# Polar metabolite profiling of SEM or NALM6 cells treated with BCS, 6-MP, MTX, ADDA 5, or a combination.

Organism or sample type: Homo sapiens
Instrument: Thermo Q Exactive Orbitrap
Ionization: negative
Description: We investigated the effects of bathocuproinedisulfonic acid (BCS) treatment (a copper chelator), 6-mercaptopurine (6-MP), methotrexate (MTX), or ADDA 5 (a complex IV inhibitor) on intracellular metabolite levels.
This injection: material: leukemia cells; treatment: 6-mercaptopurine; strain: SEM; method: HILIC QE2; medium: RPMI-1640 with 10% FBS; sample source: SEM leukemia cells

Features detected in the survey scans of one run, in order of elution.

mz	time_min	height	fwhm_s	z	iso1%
226.182	2.25	4.7e5	25	1	15
153.014	2.25	4.1e5	10	-	-
277.083	2.25	3.8e5	24	-	-
304.022	2.25	2.3e5	11	-	-
141.094	2.25	1.4e5	9	-	-
211.135	2.25	1.3e5	10	-	-
254.052	2.26	2.1e6	9	1	14
284.050	2.26	1.2e6	11	1	15
318.056	2.26	1.3e5	20	-	-
129.094	2.27	2.2e6	4	-	-
378.023	2.27	1.6e6	10	-	-
133.042	2.27	5.3e5	12	-	-
448.307	2.27	5.3e5	11	1	27
165.032	2.27	4.9e5	10	-	-
185.119	2.27	3.2e5	20	-	-
154.008	2.27	2.6e5	7	-	-
170.987	2.27	2.5e5	9	-	-
147.031	2.27	2.4e5	26	-	-
391.286	2.27	1.7e5	11	-	-
214.019	2.27	1.7e5	7	-	-
168.985	2.27	1.6e5	13	-	-
253.045	2.27	1.5e5	9	-	-
382.028	2.27	1.4e5	7	-	-
169.125	2.27	1.3e5	16	-	-
693.112	2.29	2.2e5	10	1	41
457.054	2.29	1.1e6	10	1	17
197.997	2.29	5.6e5	10	-	-
393.981	2.29	5.4e5	9	1	16
182.039	2.29	4.4e5	10	-	-
366.064	2.29	3.9e5	8	1	27
322.074	2.29	3.4e5	10	1	7
240.078	2.29	2.9e5	7	-	-
255.984	2.29	2.4e5	9	-	-
199.995	2.29	1.9e5	9	-	-
139.024	2.29	1.7e5	10	-	-
136.042	2.29	1.7e5	12	-	-
389.129	2.29	1.4e5	10	-	-
413.064	2.32	3.8e5	9	-	-
438.992	2.32	2.9e5	15	1	25
297.896	2.32	2.3e5	7	-	-
